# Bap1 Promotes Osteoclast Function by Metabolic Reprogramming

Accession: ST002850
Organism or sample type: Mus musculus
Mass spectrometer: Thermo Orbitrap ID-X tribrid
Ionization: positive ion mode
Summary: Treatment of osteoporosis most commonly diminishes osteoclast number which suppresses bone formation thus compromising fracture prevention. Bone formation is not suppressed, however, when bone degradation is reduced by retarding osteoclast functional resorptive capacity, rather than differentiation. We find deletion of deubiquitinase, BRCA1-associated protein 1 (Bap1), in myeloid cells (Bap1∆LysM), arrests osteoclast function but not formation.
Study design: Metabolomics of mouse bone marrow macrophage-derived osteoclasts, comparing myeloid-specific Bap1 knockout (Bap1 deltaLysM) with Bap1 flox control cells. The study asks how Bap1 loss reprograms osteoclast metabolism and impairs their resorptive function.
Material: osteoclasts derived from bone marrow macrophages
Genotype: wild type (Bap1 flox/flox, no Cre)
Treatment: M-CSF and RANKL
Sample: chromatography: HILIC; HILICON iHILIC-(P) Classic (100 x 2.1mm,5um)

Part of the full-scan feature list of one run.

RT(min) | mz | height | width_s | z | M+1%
1.05 | 302.207 | 3.9e6 | 7 | 1 | 20
1.05 | 376.259 | 2.7e6 | 7 | - | -
1.05 | 315.253 | 2.2e6 | 7 | 1 | 15
1.05 | 371.316 | 2.1e6 | 7 | 1 | 25
1.05 | 173.479 | 1.4e6 | 7 | - | -
1.05 | 403.255 | 1.3e6 | 7 | 1 | 22
1.05 | 338.213 | 1.2e6 | 7 | 2 | 42
1.05 | 512.504 | 8.3e5 | 5 | - | -
1.05 | 408.293 | 7.2e5 | 7 | - | -
1.05 | 209.154 | 6.5e5 | 7 | - | -
1.05 | 724.424 | 3.9e5 | 8 | - | -
1.05 | 388.342 | 3.9e5 | 8 | - | -
1.05 | 420.332 | 3.7e5 | 10 | - | -
1.05 | 171.113 | 2.8e5 | 8 | - | -
1.05 | 332.280 | 2.8e5 | 7 | - | -
1.05 | 425.276 | 2.3e5 | 7 | - | -
1.05 | 456.282 | 2.3e5 | 18 | - | -
1.05 | 173.132 | 2.2e5 | 7 | - | -
1.05 | 352.321 | 2.2e5 | 8 | - | -
1.05 | 429.271 | 2.1e5 | 10 | - | -
1.05 | 352.187 | 2.0e5 | 12 | - | -
1.05 | 118.065 | 1.9e5 | 17 | - | -
1.05 | 392.255 | 1.9e5 | 7 | - | -
1.05 | 191.143 | 1.8e5 | 7 | - | -
1.05 | 146.980 | 1.8e5 | 12 | - | -
1.08 | 415.212 | 2.1e7 | 8 | 1 | 25
1.08 | 432.238 | 1.9e7 | 8 | 1 | 25
1.08 | 393.286 | 8.8e6 | 7 | 1 | 19
1.08 | 281.138 | 6.4e5 | 5 | - | -
1.08 | 437.374 | 6.4e5 | 7 | - | -
1.08 | 113.060 | 2.9e5 | 8 | - | -
1.08 | 858.600 | 2.5e5 | 7 | 1 | 58
1.08 | 522.303 | 2.2e5 | 7 | - | -
1.11 | 782.570 | 1.3e7 | 10 | 1 | 50
1.11 | 808.585 | 1.2e7 | 10 | 1 | 50
1.11 | 810.600 | 6.5e6 | 10 | 1 | 50
1.11 | 786.601 | 5.6e6 | 10 | 1 | 46
1.11 | 806.570 | 4.8e6 | 10 | 1 | 48
1.11 | 794.606 | 4.7e6 | 12 | 1 | 50
1.11 | 834.601 | 3.1e6 | 8 | 1 | 52
1.11 | 768.590 | 2.4e6 | 10 | 1 | 54
1.11 | 832.585 | 2.2e6 | 8 | 1 | 56
1.11 | 780.554 | 2.2e6 | 10 | 1 | 51
1.11 | 836.615 | 2.1e6 | 10 | 1 | 62
1.11 | 387.180 | 1.8e6 | 8 | 1 | 22
1.11 | 766.575 | 1.7e6 | 10 | 1 | 57
1.11 | 792.590 | 1.5e6 | 8 | 1 | 53
1.11 | 404.207 | 1.3e6 | 8 | 1 | 22
1.11 | 820.621 | 1.2e6 | 8 | 1 | 40
1.11 | 556.304 | 7.9e5 | 7 | - | -
1.11 | 818.606 | 7.6e5 | 8 | 1 | 57
1.11 | 796.584 | 6.3e5 | 12 | 1 | 47
1.11 | 830.569 | 5.5e5 | 10 | 1 | 39
1.11 | 554.288 | 5.4e5 | 8 | 1 | 32
1.11 | 856.585 | 5.1e5 | 8 | - | -
1.11 | 744.591 | 4.4e5 | 13 | 1 | 33
1.11 | 804.554 | 4.0e5 | 8 | 1 | 49
1.11 | 790.575 | 3.6e5 | 13 | 1 | 44
1.11 | 247.154 | 3.3e5 | 8 | - | -
1.11 | 86.952 | 3.3e5 | 5 | - | -
1.11 | 822.601 | 3.2e5 | 5 | 1 | 45
1.11 | 84.509 | 3.1e5 | 8 | - | -
1.11 | 654.383 | 2.9e5 | 8 | 1 | 47
1.11 | 780.590 | 2.8e5 | 12 | 1 | 76
1.11 | 862.631 | 2.7e5 | 10 | - | -
1.11 | 778.538 | 2.5e5 | 15 | 1 | 48
1.11 | 89.842 | 2.5e5 | 5 | - | -
1.11 | 820.585 | 2.3e5 | 12 | - | -
1.11 | 860.615 | 2.1e5 | 8 | 1 | 55
1.11 | 728.523 | 2.0e5 | 10 | - | -
1.14 | 760.585 | 1.2e7 | 12 | 1 | 47
1.14 | 732.554 | 9.4e6 | 10 | 1 | 44
1.14 | 758.570 | 6.5e6 | 12 | 1 | 46
1.14 | 706.538 | 2.9e6 | 10 | 1 | 46
1.14 | 730.539 | 1.8e6 | 10 | 1 | 41
1.14 | 530.288 | 1.8e6 | 10 | 1 | 28
1.14 | 746.570 | 1.7e6 | 10 | 1 | 42
1.14 | 240.181 | 1.3e6 | 8 | 1 | 8
1.14 | 756.554 | 1.1e6 | 12 | 1 | 37
1.14 | 704.523 | 9.8e5 | 12 | 1 | 40
1.14 | 228.196 | 9.5e5 | 13 | - | -
1.14 | 470.297 | 9.0e5 | 13 | 1 | 27
1.14 | 272.258 | 7.5e5 | 8 | - | -
1.14 | 284.207 | 6.9e5 | 8 | - | -
1.14 | 720.554 | 6.9e5 | 10 | 1 | 36
1.14 | 746.606 | 6.6e5 | 12 | 1 | 54
1.14 | 772.585 | 6.5e5 | 10 | 1 | 42
1.14 | 718.539 | 5.9e5 | 12 | 1 | 44
1.14 | 754.538 | 5.7e5 | 13 | 1 | 49
1.14 | 744.554 | 4.3e5 | 15 | 1 | 51
1.14 | 718.575 | 4.3e5 | 10 | 1 | 37
1.14 | 359.229 | 3.1e5 | 17 | 1 | 22
1.14 | 774.600 | 2.6e5 | 10 | 1 | 71
1.14 | 86.953 | 2.4e5 | 7 | - | -
1.14 | 84.510 | 2.3e5 | 8 | - | -
1.14 | 740.560 | 2.3e5 | 7 | - | -
1.14 | 274.176 | 2.2e5 | 10 | - | -
1.14 | 754.575 | 1.8e5 | 13 | - | -
1.16 | 558.437 | 3.9e5 | 10 | 1 | 40
1.16 | 678.507 | 3.2e5 | 10 | 1 | 34
1.16 | 223.154 | 3.0e5 | 10 | - | -
1.16 | 267.180 | 2.5e5 | 7 | - | -
1.16 | 472.277 | 2.0e5 | 17 | - | -
1.16 | 251.185 | 1.9e5 | 7 | - | -
1.19 | 528.309 | 1.7e6 | 8 | 1 | 35
1.19 | 526.293 | 1.7e6 | 8 | 1 | 29
1.19 | 530.324 | 7.6e5 | 8 | 1 | 26
1.19 | 171.149 | 4.4e5 | 7 | - | -
1.19 | 466.329 | 3.5e5 | 10 | - | -
1.19 | 504.309 | 3.5e5 | 5 | - | -
1.19 | 650.440 | 3.5e5 | 10 | - | -
1.19 | 564.359 | 3.0e5 | 7 | - | -
1.19 | 397.245 | 2.7e5 | 7 | - | -
1.19 | 314.342 | 1.9e5 | 8 | - | -
1.19 | 468.282 | 1.8e5 | 8 | - | -
1.22 | 193.143 | 8.1e6 | 8 | 1 | 9
1.22 | 502.293 | 5.7e6 | 8 | 1 | 27
1.22 | 703.575 | 1.7e6 | 8 | 1 | 51
1.22 | 482.324 | 1.2e6 | 15 | 1 | 26
1.22 | 572.335 | 1.2e6 | 8 | 1 | 33
1.22 | 117.091 | 1.1e6 | 8 | - | -
1.22 | 480.309 | 9.1e5 | 8 | 1 | 25
1.22 | 701.560 | 8.5e5 | 8 | 1 | 47
1.22 | 223.108 | 6.1e5 | 8 | - | -
1.22 | 300.192 | 5.6e5 | 7 | 1 | 12
1.22 | 210.170 | 5.5e5 | 8 | - | -
1.22 | 405.235 | 4.5e5 | 7 | - | -
1.22 | 476.307 | 4.1e5 | 7 | 1 | 25
1.22 | 464.314 | 4.0e5 | 7 | - | -
1.22 | 520.333 | 3.9e5 | 7 | - | -
1.22 | 675.544 | 3.9e5 | 8 | 1 | 35
1.22 | 432.280 | 3.7e5 | 8 | - | -
1.22 | 209.138 | 3.3e5 | 7 | - | -
1.22 | 120.081 | 2.9e5 | 8 | - | -
1.22 | 598.351 | 2.7e5 | 8 | - | -
1.22 | 175.133 | 2.7e5 | 7 | - | -
1.22 | 500.277 | 2.6e5 | 8 | - | -
1.22 | 146.118 | 2.4e5 | 7 | - | -
1.22 | 339.104 | 2.2e5 | 8 | - | -
1.22 | 689.560 | 2.2e5 | 8 | 1 | 39
1.22 | 391.198 | 2.2e5 | 8 | - | -
1.22 | 288.290 | 2.1e5 | 8 | - | -
1.22 | 596.335 | 2.1e5 | 7 | - | -
1.22 | 622.408 | 2.1e5 | 8 | 1 | 35
1.22 | 304.187 | 1.9e5 | 12 | - | -
1.22 | 460.382 | 1.8e5 | 7 | - | -
1.25 | 290.269 | 1.5e6 | 8 | 1 | 17
1.25 | 334.295 | 1.1e6 | 7 | 1 | 19
1.25 | 438.298 | 8.5e5 | 8 | 1 | 25
1.25 | 454.293 | 7.5e5 | 8 | 1 | 20
1.25 | 524.335 | 3.6e5 | 7 | - | -
1.25 | 388.254 | 3.2e5 | 7 | - | -
1.25 | 622.356 | 2.3e5 | 8 | 1 | 35
1.25 | 288.253 | 1.9e5 | 15 | - | -
1.25 | 501.303 | 1.8e5 | 5 | - | -
1.28 | 426.358 | 1.7e6 | 7 | 1 | 24
1.28 | 428.374 | 8.3e5 | 8 | 1 | 35
1.28 | 283.175 | 8.2e5 | 7 | 1 | 11
1.28 | 570.356 | 8.1e5 | 8 | 1 | 39
1.28 | 283.075 | 7.6e5 | 7 | - | -
1.28 | 300.202 | 6.6e5 | 7 | - | -
1.28 | 568.340 | 6.2e5 | 8 | 1 | 33
1.28 | 383.229 | 4.2e5 | 8 | 1 | 34
1.28 | 156.138 | 3.9e5 | 7 | - | -
1.28 | 378.321 | 3.8e5 | 7 | - | -
1.28 | 203.139 | 3.2e5 | 8 | - | -
1.28 | 257.222 | 3.1e5 | 7 | - | -
1.28 | 344.228 | 2.5e5 | 7 | - | -
1.28 | 552.402 | 2.3e5 | 7 | - | -
1.28 | 550.387 | 2.3e5 | 7 | - | -
1.28 | 350.171 | 2.1e5 | 17 | - | -
1.28 | 414.358 | 1.8e5 | 7 | - | -
1.30 | 524.371 | 1.3e7 | 7 | 1 | 27
1.30 | 239.149 | 8.8e6 | 8 | 1 | 9
1.30 | 400.342 | 4.6e6 | 7 | 1 | 22
1.30 | 522.356 | 4.4e6 | 8 | 1 | 29
1.30 | 544.340 | 2.6e6 | 7 | 1 | 30
1.30 | 256.175 | 1.8e6 | 8 | - | -
1.30 | 480.345 | 6.1e5 | 8 | 1 | 23
1.30 | 290.171 | 5.8e5 | 10 | - | -
1.30 | 546.356 | 3.1e5 | 7 | - | -
1.30 | 510.392 | 2.7e5 | 7 | - | -
1.30 | 538.387 | 2.5e5 | 7 | - | -
1.33 | 510.356 | 8.9e5 | 7 | 1 | 23
1.33 | 286.176 | 8.8e5 | 8 | - | -
1.33 | 271.075 | 7.7e5 | 7 | - | -
1.33 | 508.376 | 6.2e5 | 8 | 1 | 26
1.33 | 520.340 | 5.4e5 | 7 | - | -
1.33 | 409.219 | 4.7e5 | 8 | - | -
1.33 | 583.266 | 3.7e5 | 8 | 1 | 26
1.33 | 100.076 | 3.3e5 | 8 | - | -
1.33 | 398.327 | 2.7e5 | 7 | - | -
1.33 | 330.337 | 2.6e5 | 8 | - | -
1.33 | 413.240 | 2.3e5 | 8 | - | -
1.36 | 496.340 | 1.7e7 | 8 | 1 | 26
1.36 | 494.324 | 9.9e5 | 8 | 1 | 30
1.36 | 740.430 | 8.8e5 | 10 | 1 | 33
1.36 | 280.129 | 8.5e5 | 10 | - | -
1.36 | 372.311 | 7.4e5 | 7 | - | -
1.36 | 189.123 | 4.3e5 | 12 | - | -
1.36 | 133.086 | 4.2e5 | 12 | - | -
1.36 | 212.149 | 3.8e5 | 7 | - | -
1.36 | 320.128 | 3.2e5 | 7 | - | -
1.36 | 177.112 | 2.8e5 | 7 | - | -
1.36 | 728.394 | 2.0e5 | 8 | - | -
1.39 | 362.327 | 3.1e7 | 8 | 1 | 24
1.39 | 406.353 | 6.7e6 | 8 | 1 | 23
1.39 | 450.379 | 1.4e6 | 8 | 1 | 21
1.39 | 482.361 | 7.9e5 | 8 | - | -
1.39 | 494.405 | 3.9e5 | 10 | - | -
1.39 | 229.155 | 2.6e5 | 12 | - | -
1.39 | 151.097 | 2.2e5 | 8 | - | -
1.39 | 428.251 | 1.8e5 | 12 | - | -
1.41 | 318.300 | 1.5e8 | 8 | 1 | 18
1.41 | 331.198 | 1.0e6 | 8 | - | -
1.41 | 468.309 | 9.1e5 | 8 | - | -
1.41 | 302.305 | 8.0e5 | 7 | - | -
1.41 | 319.298 | 7.8e5 | 7 | - | -
1.41 | 344.297 | 3.9e5 | 7 | - | -
1.41 | 219.134 | 3.5e5 | 10 | - | -
1.41 | 138.091 | 3.2e5 | 8 | - | -
1.41 | 499.288 | 3.1e5 | 8 | - | -
1.41 | 79.575 | 2.8e5 | 7 | - | -
1.41 | 79.575 | 2.7e5 | 8 | - | -
1.41 | 555.314 | 2.6e5 | 10 | - | -
1.41 | 811.467 | 2.5e5 | 8 | - | -
1.41 | 104.071 | 2.1e5 | 10 | - | -
1.41 | 288.290 | 2.0e5 | 10 | - | -
1.44 | 151.097 | 4.0e6 | 5 | - | -
1.44 | 173.478 | 8.6e5 | 7 | - | -
1.44 | 577.298 | 7.7e5 | 7 | 1 | 28
1.44 | 357.213 | 6.4e5 | 8 | - | -
1.44 | 89.060 | 5.9e5 | 12 | - | -
1.44 | 318.313 | 5.6e5 | 5 | - | -
1.44 | 402.235 | 3.6e5 | 8 | - | -
1.44 | 168.123 | 3.6e5 | 5 | - | -
1.44 | 256.264 | 3.4e5 | 7 | - | -
1.44 | 361.208 | 3.0e5 | 10 | - | -
1.44 | 517.298 | 3.0e5 | 8 | - | -
1.44 | 425.214 | 2.4e5 | 7 | - | -
1.44 | 276.155 | 2.3e5 | 7 | - | -
1.44 | 432.246 | 2.0e5 | 7 | - | -
1.44 | 416.250 | 1.8e5 | 8 | - | -
1.47 | 274.274 | 1.5e8 | 7 | 1 | 17
1.47 | 605.293 | 1.3e6 | 7 | 1 | 29
1.47 | 452.214 | 9.0e5 | 7 | 1 | 23
1.47 | 260.160 | 7.0e5 | 8 | - | -
1.47 | 477.305 | 5.4e5 | 5 | - | -
1.47 | 444.245 | 5.3e5 | 7 | - | -
1.47 | 454.266 | 4.9e5 | 8 | - | -
1.47 | 134.027 | 4.0e5 | 7 | - | -
1.47 | 300.290 | 3.9e5 | 8 | - | -
1.47 | 534.256 | 3.4e5 | 5 | - | -
1.47 | 68.569 | 2.8e5 | 5 | - | -
1.47 | 68.568 | 2.7e5 | 5 | - | -
1.47 | 347.192 | 2.4e5 | 7 | - | -
1.47 | 898.441 | 2.1e5 | 5 | - | -
1.47 | 515.283 | 2.1e5 | 7 | - | -
1.47 | 373.208 | 2.0e5 | 10 | - | -
1.47 | 246.145 | 2.0e5 | 5 | - | -
1.47 | 430.266 | 1.9e5 | 8 | - | -
1.50 | 220.118 | 1.5e6 | 14 | - | -
1.50 | 388.219 | 4.5e5 | 10 | - | -
1.50 | 387.224 | 3.1e5 | 9 | - | -
1.50 | 124.087 | 2.6e5 | 36 | - | -
1.50 | 571.266 | 2.4e5 | 9 | - | -
1.50 | 581.855 | 2.1e5 | 5 | - | -
1.53 | 353.117 | 5.6e5 | 7 | - | -
1.59 | 168.066 | 4.7e6 | 7 | 1 | 7
1.59 | 246.243 | 3.2e5 | 12 | 1 | 22
1.59 | 130.086 | 2.5e5 | 7 | - | -
1.61 | 150.055 | 3.4e6 | 16 | 1 | 7
1.61 | 123.055 | 2.3e6 | 7 | 1 | 4
1.61 | 298.097 | 1.6e6 | 16 | 1 | 10
1.61 | 92.037 | 8.3e5 | 44 | 1 | 4
1.61 | 122.060 | 2.8e5 | 14 | 1 | 10
1.61 | 136.062 | 1.8e5 | 24 | - | -
1.64 | 130.086 | 4.1e5 | 9 | - | -
1.64 | 161.092 | 2.3e5 | 12 | - | -
1.67 | 150.055 | 3.0e6 | 12 | 1 | 8
1.67 | 123.055 | 1.7e6 | 9 | 1 | 6
1.73 | 92.037 | 8.3e5 | 9 | - | -
1.73 | 239.114 | 4.2e5 | 24 | 1 | 11
1.76 | 407.193 | 1.2e6 | 16 | 1 | 19
1.76 | 175.108 | 2.9e5 | 12 | - | -
1.85 | 478.230 | 3.6e5 | 16 | 1 | 19
1.88 | 212.095 | 6.7e5 | 39 | - | -
1.88 | 388.219 | 4.0e5 | 21 | 1 | 16
1.90 | 414.235 | 2.5e5 | 17 | - | -
1.93 | 353.117 | 7.1e5 | 26 | 1 | 16
1.96 | 246.145 | 1.8e5 | 23 | 1 | 15
1.99 | 144.982 | 2.5e5 | 64 | 1 | 5
2.08 | 252.109 | 1.7e6 | 12 | 1 | 9
2.08 | 136.062 | 1.1e6 | 12 | 1 | 4
2.20 | 118.123 | 1.5e6 | 14 | 1 | 5
2.20 | 246.170 | 3.4e5 | 18 | 1 | 12
2.20 | 98.071 | 2.6e5 | 11 | - | -
2.26 | 124.087 | 2.2e5 | 21 | - | -
2.26 | 239.103 | 1.8e5 | 18 | 1 | 13
2.29 | 92.037 | 7.9e5 | 7 | - | -
2.29 | 242.284 | 3.2e5 | 5 | - | -
2.40 | 212.095 | 9.3e5 | 31 | - | -
2.40 | 92.037 | 9.3e5 | 34 | - | -
2.40 | 242.284 | 4.1e5 | 9 | - | -
2.40 | 469.240 | 3.2e5 | 38 | - | -
2.43 | 124.087 | 2.3e5 | 31 | - | -
2.43 | 294.100 | 2.0e5 | 19 | - | -
2.46 | 173.478 | 6.5e5 | 17 | - | -
2.46 | 258.145 | 3.6e5 | 29 | - | -
2.46 | 268.125 | 2.1e5 | 13 | - | -
2.46 | 171.113 | 2.0e5 | 97 | - | -
2.49 | 268.104 | 2.3e8 | 17 | 1 | 11
2.49 | 269.101 | 3.8e6 | 15 | 1 | 11
2.49 | 479.192 | 1.0e6 | 15 | 1 | 20
2.49 | 67.025 | 4.4e5 | 17 | - | -
2.49 | 67.026 | 4.3e5 | 17 | - | -
2.49 | 542.191 | 1.8e5 | 15 | - | -
2.52 | 136.062 | 3.4e7 | 17 | - | -
2.52 | 232.154 | 5.5e5 | 15 | - | -
2.52 | 137.059 | 5.0e5 | 17 | - | -
2.52 | 543.187 | 4.7e5 | 17 | 1 | 25
2.54 | 268.097 | 1.4e6 | 17 | - | -
2.54 | 268.112 | 1.2e6 | 17 | 1 | 12
2.54 | 119.035 | 4.8e5 | 19 | - | -
2.57 | 114.066 | 5.4e6 | 7 | 1 | 5
2.57 | 268.092 | 3.9e5 | 13 | - | -
2.60 | 137.065 | 1.3e6 | 19 | - | -
2.60 | 214.253 | 2.8e5 | 17 | - | -
2.60 | 136.065 | 2.5e5 | 17 | - | -
2.60 | 368.137 | 1.9e5 | 8 | - | -
2.66 | 114.066 | 7.6e6 | 9 | 1 | 3
2.66 | 372.078 | 2.5e5 | 47 | - | -
2.71 | 122.097 | 2.5e5 | 15 | - | -
2.74 | 212.095 | 6.5e5 | 16 | - | -
2.80 | 137.046 | 5.3e5 | 10 | - | -
2.86 | 137.046 | 5.4e5 | 12 | - | -
2.89 | 171.149 | 3.2e5 | 7 | 1 | 9
2.95 | 124.087 | 2.2e5 | 12 | - | -
3.01 | 241.155 | 4.2e5 | 7 | - | -
3.07 | 218.139 | 5.2e5 | 14 | 1 | 10
3.07 | 604.385 | 3.7e5 | 9 | 1 | 34
3.10 | 241.155 | 5.1e5 | 20 | 1 | 11
3.10 | 229.155 | 4.6e5 | 11 | 1 | 11
3.10 | 122.096 | 3.8e5 | 57 | - | -
3.13 | 92.037 | 8.2e5 | 78 | 1 | 5
3.13 | 98.071 | 2.0e5 | 25 | - | -
3.19 | 120.081 | 2.7e6 | 7 | 1 | 6
3.22 | 318.300 | 2.9e5 | 13 | 1 | 20
3.22 | 124.087 | 2.3e5 | 23 | - | -
3.25 | 212.095 | 6.5e5 | 25 | - | -
3.28 | 120.081 | 3.5e6 | 14 | 1 | 0
3.28 | 118.065 | 3.9e5 | 16 | 1 | 7
3.28 | 121.084 | 2.6e5 | 14 | 1 | 5
3.31 | 166.086 | 3.5e6 | 14 | 1 | 10
3.31 | 103.054 | 5.0e5 | 18 | 1 | 7
3.34 | 112.051 | 1.5e6 | 5 | 1 | 5
3.34 | 401.287 | 1.7e5 | 16 | 1 | 21
3.40 | 112.051 | 2.5e6 | 11 | 1 | 3
3.43 | 118.065 | 2.2e5 | 11 | - | -
3.46 | 274.274 | 1.6e6 | 11 | 1 | 15
3.49 | 241.155 | 4.5e5 | 9 | - | -
3.49 | 124.087 | 2.0e5 | 74 | - | -
3.52 | 118.086 | 1.8e6 | 5 | - | -
3.52 | 360.362 | 5.1e5 | 9 | 1 | 27
3.61 | 118.086 | 1.8e7 | 14 | 1 | 0
3.61 | 312.362 | 2.0e5 | 9 | 1 | 20
3.64 | 332.331 | 2.5e6 | 9 | 1 | 24
3.64 | 119.090 | 1.1e6 | 12 | 1 | 2
3.64 | 118.089 | 2.1e5 | 14 | 1 | 17
3.70 | 137.046 | 1.3e7 | 7 | 1 | 10
3.73 | 132.102 | 7.7e6 | 10 | - | -
3.73 | 284.331 | 3.4e5 | 9 | 1 | 17
3.73 | 262.165 | 1.8e5 | 14 | 1 | 11
3.76 | 537.169 | 5.1e5 | 10 | 1 | 24
3.76 | 138.043 | 2.7e5 | 14 | 1 | 6
3.76 | 291.070 | 2.6e5 | 14 | 1 | 11
3.79 | 137.046 | 2.4e7 | 14 | 1 | 0
3.79 | 269.088 | 2.6e6 | 14 | 1 | 9
3.82 | 204.123 | 1.2e7 | 14 | 1 | 9
3.82 | 86.096 | 2.0e6 | 16 | 1 | 4
3.82 | 304.300 | 1.3e6 | 10 | 1 | 20
3.84 | 132.102 | 7.9e6 | 12 | 1 | 6
3.84 | 212.095 | 7.7e5 | 23 | - | -
3.87 | 230.247 | 5.6e5 | 9 | - | -
3.96 | 230.248 | 2.3e6 | 9 | 1 | 14
3.99 | 137.046 | 3.3e6 | 12 | - | -
3.99 | 177.043 | 2.7e5 | 46 | - | -
3.99 | 244.129 | 2.3e5 | 14 | 1 | 10
4.02 | 688.156 | 5.0e5 | 9 | 1 | 21
4.02 | 179.041 | 2.7e5 | 48 | - | -
4.05 | 152.057 | 4.1e5 | 9 | 1 | 6
4.08 | 713.067 | 1.1e6 | 44 | 1 | 8
4.08 | 711.070 | 9.7e5 | 44 | 1 | 9
4.08 | 338.050 | 8.0e5 | 21 | - | -
4.08 | 340.047 | 6.1e5 | 23 | - | -
4.08 | 709.073 | 4.5e5 | 48 | - | -
4.08 | 342.044 | 2.4e5 | 23 | - | -
4.10 | 86.096 | 1.2e6 | 16 | - | -
4.10 | 717.061 | 5.4e5 | 44 | 1 | 6
4.10 | 336.053 | 4.1e5 | 24 | - | -
